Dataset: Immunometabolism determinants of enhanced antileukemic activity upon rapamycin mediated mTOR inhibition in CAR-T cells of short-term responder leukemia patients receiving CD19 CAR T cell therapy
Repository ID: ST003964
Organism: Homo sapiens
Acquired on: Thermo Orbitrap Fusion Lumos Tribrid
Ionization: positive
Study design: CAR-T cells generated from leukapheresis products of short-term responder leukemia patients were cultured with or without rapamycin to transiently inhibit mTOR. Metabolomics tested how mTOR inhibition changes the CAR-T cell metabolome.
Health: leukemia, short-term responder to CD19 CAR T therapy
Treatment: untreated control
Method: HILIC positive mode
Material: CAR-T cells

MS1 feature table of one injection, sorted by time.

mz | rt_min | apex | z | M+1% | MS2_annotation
121.9662 | 0.87 | 1.4e6 | - | - |
136.0618 | 0.88 | 2.6e6 | 1 | 7 | C5H6N5+
122.0964 | 0.91 | 4.6e6 | - | - | C8H12N+
102.1277 | 0.92 | 1.5e7 | - | - | C6H16N+
475.2970 | 0.93 | 3.1e6 | 1 | 30 |
663.4536 | 0.97 | 6.9e6 | 1 | 47 |
610.1841 | 0.97 | 5.5e6 | 1 | 57 |
607.5661 | 0.97 | 2.8e6 | 1 | 45 |
680.4797 | 0.97 | 2.2e6 | 1 | 51 |
642.6031 | 0.97 | 2.1e6 | 1 | 32 |
700.6443 | 0.97 | 2.0e6 | 1 | 51 |
579.5344 | 0.97 | 1.6e6 | 1 | 38 |
536.1654 | 0.98 | 3.6e7 | 1 | 46 |
656.5822 | 0.98 | 2.8e6 | 1 | 38 |
621.3104 | 0.98 | 2.4e6 | 1 | 36 | C33H51O7P2+
503.1076 | 0.98 | 2.1e6 | 1 | 45 |
519.1387 | 0.98 | 1.9e6 | 1 | 47 |
621.5449 | 0.98 | 1.5e6 | 1 | 43 |
637.3053 | 1.00 | 1.4e8 | 1 | 36 |
463.3317 | 1.00 | 1.0e7 | 1 | 32 |
581.2426 | 1.00 | 5.0e6 | 1 | 37 |
70.8115 | 1.00 | 4.2e6 | - | - |
355.0699 | 1.00 | 1.9e6 | 1 | 27 |
654.3317 | 1.01 | 9.4e7 | 1 | 37 |
531.2739 | 1.01 | 4.6e6 | 1 | 36 |
371.1011 | 1.01 | 3.7e6 | 1 | 27 |
72.7033 | 1.01 | 2.7e6 | - | - |
695.3578 | 1.01 | 2.7e6 | - | - |
462.3239 | 1.01 | 2.4e6 | - | - |
716.6394 | 1.01 | 2.4e6 | 1 | 41 | C42H86NO7+
70.8127 | 1.01 | 1.9e6 | - | - |
548.3006 | 1.01 | 1.9e6 | 1 | 44 | C33H42NO6+
681.6023 | 1.01 | 1.8e6 | 1 | 43 | C42H81O6+
421.2849 | 1.02 | 1.2e7 | 1 | 27 | C27H37N2O2+
420.2771 | 1.02 | 2.8e6 | - | - |
83.0603 | 1.02 | 1.8e6 | - | - |
74.0964 | 1.03 | 1.8e6 | - | - |
700.3732 | 1.04 | 6.5e6 | 1 | 40 |
365.2221 | 1.04 | 5.8e6 | 1 | 24 |
379.2377 | 1.04 | 3.6e6 | 1 | 31 |
297.2427 | 1.04 | 2.2e6 | 1 | 16 | C18H33O3+
279.2318 | 1.04 | 1.5e6 | - | - |
683.3467 | 1.05 | 1.6e7 | 1 | 35 |
399.2506 | 1.05 | 1.2e7 | 1 | 22 | C18H39O7P [M+H]+
303.2321 | 1.05 | 7.4e6 | 1 | 20 |
122.0964 | 1.05 | 4.1e6 | - | - | C8H12N+
269.2112 | 1.05 | 3.3e6 | 1 | 15 |
369.3514 | 1.05 | 2.4e6 | 1 | 29 |
267.1720 | 1.05 | 2.4e6 | - | - |
525.1799 | 1.05 | 2.3e6 | 1 | 31 |
323.1754 | 1.05 | 2.1e6 | 1 | 23 |
690.4571 | 1.05 | 2.0e6 | 1 | 38 |
313.1203 | 1.05 | 1.9e6 | - | - |
542.2066 | 1.05 | 1.8e6 | 1 | 27 |
321.2425 | 1.06 | 1.7e7 | 1 | 21 | C20H33O3+
630.6182 | 1.06 | 4.4e6 | 1 | 49 | Cer 42:2;O2, C42H81NO3 [M+H-H2O]+
648.6287 | 1.06 | 3.5e6 | 1 | 47 | Cer 42:2;O2, C42H81NO3 [M+H]+
706.4519 | 1.06 | 3.5e6 | 1 | 52 |
386.2090 | 1.06 | 3.1e6 | 1 | 22 |
369.1824 | 1.06 | 2.9e6 | 1 | 17 |
338.2691 | 1.06 | 2.8e6 | 1 | 18 |
650.6432 | 1.06 | 2.2e6 | 1 | 40 |
632.6326 | 1.06 | 2.1e6 | 1 | 48 |
91.0542 | 1.06 | 1.8e6 | - | - |
351.2065 | 1.06 | 1.4e6 | 1 | 27 |
458.4203 | 1.07 | 4.9e7 | 1 | 30 | C27H56NO4+
146.9803 | 1.07 | 2.1e7 | 1 | 5 |
477.1800 | 1.07 | 9.6e6 | 1 | 24 |
494.2066 | 1.07 | 5.0e6 | 1 | 29 |
95.0855 | 1.07 | 1.9e6 | - | - |
540.5343 | 1.07 | 1.8e6 | 1 | 52 |
439.3395 | 1.07 | 1.7e6 | - | - |
520.5085 | 1.08 | 1.0e7 | 1 | 40 | Cer 34:1;O2, C34H67NO3 [M+H-H2O]+
226.1803 | 1.08 | 9.8e6 | 1 | 14 | C13H24NO2+
338.3418 | 1.08 | 8.9e6 | 1 | 24 | FA 22:1 amide, C22H43NO [M+H]+
228.1960 | 1.08 | 8.1e6 | 1 | 13 |
538.5192 | 1.08 | 5.5e6 | 1 | 38 | Cer 34:1;O2, C34H67NO3 [M+H]+
209.1536 | 1.08 | 4.9e6 | 1 | 13 |
244.1908 | 1.08 | 4.6e6 | 1 | 15 |
198.1852 | 1.08 | 2.3e6 | - | - |
191.1431 | 1.08 | 2.2e6 | 1 | 13 |
208.1696 | 1.08 | 2.1e6 | 1 | 11 |
173.1325 | 1.08 | 1.9e6 | 1 | 14 |
264.2687 | 1.08 | 1.5e6 | - | - |
485.2895 | 1.09 | 9.6e6 | 1 | 35 | C29H41O6+
502.3161 | 1.09 | 8.0e6 | 1 | 32 | C29H44NO6+
399.3469 | 1.09 | 6.8e6 | 1 | 27 |
325.3102 | 1.09 | 5.3e6 | 1 | 25 | C21H41O2+
434.3839 | 1.09 | 5.0e6 | 1 | 23 | C24H52NO5+
417.3572 | 1.09 | 3.0e6 | 1 | 29 |
484.3478 | 1.09 | 2.6e6 | - | - |
354.3366 | 1.09 | 1.9e6 | 1 | 23 |
671.3585 | 1.09 | 1.5e6 | 1 | 31 |
430.3890 | 1.10 | 1.9e7 | 1 | 27 | C25H52NO4+
426.3064 | 1.10 | 2.2e6 | - | - |
341.3050 | 1.11 | 6.7e7 | 1 | 22 | C21H41O3+
352.3211 | 1.11 | 5.2e6 | 1 | 25 | C22H42NO2+
249.2578 | 1.11 | 1.5e6 | - | - |
359.3155 | 1.12 | 6.4e7 | 1 | 23 | MG 18:0, C21H42O4 [M+H]+
376.3420 | 1.12 | 4.2e7 | 1 | 23 | C21H46NO4+
